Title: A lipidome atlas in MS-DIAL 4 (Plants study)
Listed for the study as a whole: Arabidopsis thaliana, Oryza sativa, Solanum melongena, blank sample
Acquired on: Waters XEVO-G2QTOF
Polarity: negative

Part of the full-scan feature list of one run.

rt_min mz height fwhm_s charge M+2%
0.41 190.9295 8.8e2 2 - -
0.42 206.9731 1.7e3 2 - -
0.44 176.8436 1.5e3 10 - -
0.45 180.8400 1.3e3 7 - -
0.51 477.9502 8.4e2 3 - -
0.52 219.8433 8.4e2 2 - -
0.54 352.0792 9.2e2 7 - -
0.64 221.8432 9.2e2 10 - -
0.79 623.2930 1.6e3 7 - -
0.88 665.3034 1.3e4 8 1 -
0.89 682.2939 3.4e3 8 - -
0.89 779.2783 1.6e3 8 - -
0.89 619.3015 1.4e3 4 1 -
0.90 619.2961 1.9e3 7 1 -
0.90 657.2743 8.4e2 8 - -
0.91 655.2742 2.2e3 8 - -
0.91 780.2816 8.8e2 6 1 -
0.92 667.3088 1.3e3 8 - -
0.94 683.2963 1.3e3 5 - -
0.98 351.0699 1.0e3 5 - -
0.99 221.8424 1.1e3 11 - -
0.99 353.0875 1.1e3 11 1 -
1.03 548.2743 8.4e2 6 - -
1.03 531.2825 4.1e3 6 1 -
1.03 255.8242 8.3e2 6 - -
1.06 219.8452 1.6e3 19 - -
1.07 577.2721 9.0e2 4 1 -
1.10 176.8434 1.6e3 38 - -
1.11 531.2869 9.0e2 2 - -
1.12 257.8208 8.5e2 8 - -
1.12 353.0901 8.5e2 9 - -
1.17 255.8225 9.0e2 4 - -
1.19 219.8482 8.9e2 3 - -
1.22 176.8438 1.4e3 21 - -
1.23 713.3359 2.2e3 5 1 -
1.23 773.3232 1.1e3 4 - -
1.23 793.2943 8.7e2 5 - -
1.24 721.3661 3.1e4 6 1 11
1.25 738.3556 6.0e3 6 1 12
1.25 675.3605 3.2e3 5 1 13
1.25 775.2927 1.4e3 6 1 28
1.25 789.3549 1.2e3 5 - -
1.25 735.3806 1.0e3 5 - -
1.26 711.3357 4.5e3 6 1 -
1.26 562.3173 3.7e3 8 1 -
1.26 760.3864 1.0e3 7 - -
1.27 835.3426 3.1e3 6 1 24
1.27 759.3916 1.0e3 4 - -
1.33 474.2648 3.6e3 5 1 12
1.34 180.8401 1.3e3 53 - -
1.39 144.9245 1.0e3 3 - -
1.40 221.8437 8.5e2 14 - -
1.41 507.2738 2.4e3 5 - -
1.45 255.8251 1.0e3 8 - -
1.46 481.2592 1.4e4 5 1 6
1.46 257.8204 8.8e2 16 - -
1.50 549.2842 3.1e3 5 - -
1.50 673.2913 1.2e3 5 1 -
1.51 559.3143 1.3e4 5 1 8
1.51 576.3050 3.0e3 5 1 -
1.51 555.2875 1.6e3 5 1 11
1.51 551.2840 1.2e3 5 - -
1.51 513.3066 9.2e2 6 - -
1.54 723.3803 4.7e3 5 1 -
1.54 519.2820 3.3e3 6 1 11
1.54 713.3519 8.4e2 5 - -
1.55 520.2759 8.5e2 9 1 -
1.55 325.1833 8.3e2 4 - -
1.56 564.3317 1.5e4 6 1 -
1.56 554.3052 8.8e2 6 - -
1.58 447.2553 1.6e3 6 - -
1.59 483.2738 1.3e4 5 1 -
1.63 476.2794 1.4e4 5 1 -
1.65 666.0612 1.6e3 10 1 -
1.65 221.8426 9.6e2 13 - -
1.66 219.8459 1.3e3 16 - -
1.70 257.8207 9.4e2 18 - -
1.73 700.3889 1.3e3 3 1 -
1.75 699.3830 3.5e3 4 - -
1.78 339.2010 1.2e3 3 1 -
1.80 561.3307 2.5e3 3 1 7
1.81 485.2833 1.5e4 3 1 7
1.86 540.3312 1.1e3 4 1 -
1.86 725.3911 1.4e3 3 - -
1.86 725.4031 1.0e3 4 1 -
1.88 566.3467 5.6e3 4 1 -
1.88 144.9228 8.4e2 2 - -
1.91 176.8436 1.6e3 79 - -
1.92 581.3142 1.1e3 2 - -
1.93 452.2798 9.8e2 4 - -
1.96 725.4144 9.7e2 3 - -
1.97 705.3192 1.7e3 4 1 19
1.98 591.3387 9.6e3 5 1 10
1.98 608.3304 2.6e3 5 1 -
1.98 581.3099 2.4e3 4 1 43
1.98 708.1799 8.7e2 3 - -
2.03 537.2910 8.9e2 2 - -
2.03 547.3140 3.0e3 3 1 -
2.06 655.2062 1.1e3 3 1 -
2.09 255.8221 1.2e3 9 - -
2.09 101.9355 9.8e2 2 - -
2.14 610.3730 2.1e4 4 1 8
2.14 493.2936 1.7e3 5 - -
2.15 600.3433 1.2e3 5 1 48
2.22 144.9230 1.1e3 5 - -
2.22 255.8244 9.6e2 3 - -
2.22 257.8206 1.1e3 20 - -
2.23 178.8412 2.1e3 8 - -
2.28 255.8216 1.2e3 6 - -
2.28 180.8401 1.4e3 23 - -
2.29 219.8459 1.2e3 9 - -
2.29 660.4238 1.2e3 4 - -
2.31 255.8235 9.3e2 10 - -
2.32 144.9224 1.2e3 4 - -
2.34 753.4445 3.6e3 3 1 -
2.34 743.4156 1.4e3 3 1 59
2.35 770.4457 1.9e3 4 1 -
2.35 219.8452 1.1e3 4 - -
2.36 676.4256 8.9e2 3 1 -
2.36 676.4169 1.1e3 2 1 -
2.37 406.1491 9.0e2 2 1 -
2.39 159.9753 9.1e2 4 - -
2.40 277.2173 2.6e4 3 1 3
2.40 377.1429 1.9e3 3 - -
2.40 378.1489 1.6e3 4 - -
2.40 396.1183 1.1e3 4 - -
2.40 438.0587 1.1e3 3 - -
2.40 498.0729 1.0e3 5 - -
2.40 440.0595 9.4e2 3 - -
2.41 765.4490 1.2e3 4 1 -
2.41 257.8177 8.7e2 6 - -
2.43 645.4171 7.4e3 5 1 11
2.43 635.3904 1.6e3 5 - -
2.44 662.4059 9.7e2 3 - -
2.47 636.4268 1.9e3 3 - -
2.51 575.3402 1.1e3 3 - -
2.51 219.8444 9.9e2 3 - -
2.51 746.4688 1.1e3 2 - -
2.51 747.4690 8.7e2 2 - -
2.52 255.8262 9.3e2 3 - -
2.55 652.4200 1.4e3 3 1 16
2.56 575.3480 1.8e3 4 1 -
2.57 635.3902 1.5e3 4 1 -
2.58 671.4644 8.3e2 3 - -
2.59 634.4137 9.7e2 3 - -
2.63 851.5169 9.5e2 4 1 -
2.64 784.4771 2.5e3 3 1 16
2.64 867.5112 8.8e2 4 1 33
2.67 824.4939 1.7e3 3 - -
2.68 823.4815 2.0e3 5 - -
2.68 824.4843 1.8e3 4 - -
2.68 813.4557 1.2e3 3 1 -
2.68 398.1350 8.4e2 3 - -
2.68 219.8455 8.3e2 5 - -
2.69 279.2336 1.5e4 4 1 3
2.69 807.4908 2.5e3 5 - -
2.69 797.4596 1.5e3 4 1 46
2.69 379.1579 1.2e3 2 - -
2.71 180.8398 1.3e3 7 - -
2.73 645.4189 2.5e3 4 1 -
2.73 967.5663 1.5e3 4 1 -
2.73 1003.5418 8.8e2 4 - -
2.74 997.5737 1.8e3 5 1 -
2.75 1013.5677 2.4e3 4 1 -
2.75 967.5577 1.2e3 2 - -
2.78 807.4828 8.7e2 2 - -
2.80 918.5738 2.1e3 5 - -
2.80 870.5485 8.6e2 3 1 -
2.81 760.4771 2.6e3 3 1 -
2.83 919.5719 1.5e3 4 - -
2.83 842.5207 1.1e3 2 1 -
2.86 807.4899 9.7e2 7 - -
2.86 561.3829 1.5e3 3 1 -
2.86 830.5163 1.1e3 3 - -
2.88 831.5166 1.0e3 2 - -
2.88 255.8245 9.9e2 8 - -
2.90 219.8451 8.7e2 11 - -
2.91 109.0406 1.6e3 42 - -
2.91 158.9754 3.8e3 22 - -
2.91 178.8420 2.7e3 4 - -
2.91 356.1641 1.2e3 3 1 -
2.91 374.1320 1.1e3 3 1 -
2.92 255.2327 8.5e3 3 1 -
2.92 856.5341 2.9e3 3 1 20
2.92 355.1574 1.8e3 2 - -
2.93 100.9334 4.5e3 30 - -
2.95 932.5923 8.3e2 3 - -
2.97 868.5102 1.4e3 1 1 -
2.98 805.5120 1.5e3 4 1 31
2.98 851.5171 6.3e3 4 1 28
2.98 841.4886 2.7e3 4 1 46
2.98 965.4924 1.8e3 3 1 27
2.98 844.5131 1.2e3 2 - -
2.98 903.4862 1.0e3 3 1 -
2.98 932.5843 8.9e2 4 - -
3.00 835.5232 7.2e3 4 1 -
3.00 825.4924 2.8e3 4 1 36
3.00 949.4985 2.6e3 3 1 22
3.00 809.4566 1.6e3 4 1 -
3.01 833.5053 1.3e3 6 1 -
